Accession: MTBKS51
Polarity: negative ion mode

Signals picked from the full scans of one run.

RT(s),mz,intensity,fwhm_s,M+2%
1024,465.328,3.6e3,2,-
1024,967.810,2.0e2,33,-
1024,875.475,1.5e2,11,-
1024,1401.950,9.8e1,3,-
1024,829.474,1.2e2,3,-
1025,1195.889,8.6e1,4,-
1025,479.321,1.2e3,3,-
1025,909.533,3.0e2,9,-
1025,915.698,1.1e2,9,-
1026,869.501,1.9e2,9,-
1026,829.463,1.1e2,7,-
1027,1197.896,8.0e1,6,-
1027,699.508,3.4e2,6,17
1027,859.601,1.1e2,8,-
1027,677.433,1.0e2,4,-
1030,697.521,3.8e2,7,-
1030,571.389,1.7e2,4,-
1030,585.379,1.0e2,6,-
1032,481.338,2.2e2,6,-
1032,599.384,1.0e2,5,-
1032,1137.879,8.1e1,3,-
1032,452.363,5.6e2,4,-
1032,952.798,9.3e1,5,-
1033,1197.908,8.1e1,17,-
1035,200.865,8.0e1,13,-
1036,479.349,4.4e2,3,-
1036,805.627,1.0e2,17,-
1037,929.720,7.7e1,6,-
1037,1137.870,7.6e1,9,-
1039,669.530,1.8e3,8,15
1039,134.899,8.7e1,33,-
1040,1440.046,7.7e1,6,-
1040,527.450,1.6e2,9,-
1042,466.346,1.4e2,8,-
1042,452.348,1.2e2,11,-
1043,527.457,1.5e2,13,-
1043,1035.786,9.2e1,24,-
1044,479.333,1.6e2,4,-
1044,1196.888,9.2e1,12,-
1044,1119.860,9.1e2,52,-
1045,902.681,8.9e1,3,-
1045,952.794,1.0e2,12,-
1045,805.635,8.8e1,13,-
1045,1093.853,8.6e1,15,-
1045,117.928,7.9e1,76,-
1046,1048.796,1.6e2,19,-
1046,1195.880,1.1e2,37,-
1046,721.463,1.1e2,5,-
1047,793.520,8.6e2,3,18
1047,697.523,4.6e2,8,25
1050,819.533,4.4e3,3,14
1050,747.477,9.0e2,3,-
1050,836.524,1.4e2,4,-
1050,1063.816,8.3e1,7,-
1051,707.443,6.8e2,4,-
1051,713.421,4.8e2,3,-
1051,773.529,2.5e2,3,-
1051,667.415,2.3e2,3,-
1051,1092.855,1.5e2,28,-
1051,809.503,1.2e2,3,64
1051,641.366,8.9e1,4,-
1051,707.448,5.2e2,5,-
1051,1149.876,1.1e2,18,-
1052,1440.046,1.4e2,12,56
1053,465.352,4.3e2,11,-
1053,466.364,1.7e2,4,-
1055,698.513,8.9e1,7,-
1055,730.555,8.5e1,9,-
1055,1197.907,7.8e1,6,-
1056,966.811,5.2e2,68,-
1056,114.939,2.9e2,6,-
1056,203.874,1.5e2,5,-
1056,915.680,1.4e2,4,-
1057,205.873,1.2e2,5,-
1057,214.839,9.5e1,6,-
1057,452.349,8.7e1,13,-
1058,669.501,1.3e3,5,16
1058,965.807,7.0e2,65,-
1058,1065.772,7.9e1,13,-
1058,769.431,8.2e1,5,-
1060,685.526,3.3e2,6,20
1060,1108.872,1.0e2,9,-
1060,1063.781,8.5e1,8,-
1061,999.812,8.5e1,26,-
1061,1091.853,2.1e2,47,-
1061,451.342,2.1e2,9,-
1061,1047.796,1.7e2,16,-
1061,901.687,1.5e2,12,-
1061,1122.869,1.4e2,7,-
1061,888.682,1.2e2,11,-
1062,529.432,5.7e2,7,11
1062,979.790,4.2e2,48,38
1062,915.672,2.8e2,10,-
1062,885.687,2.8e2,12,-
1062,967.814,2.1e2,27,-
1062,1092.854,1.9e2,10,-
1062,951.788,1.7e2,63,-
1062,1103.849,8.3e1,32,-
1062,986.814,9.6e1,24,-
1063,1064.810,8.7e1,5,-
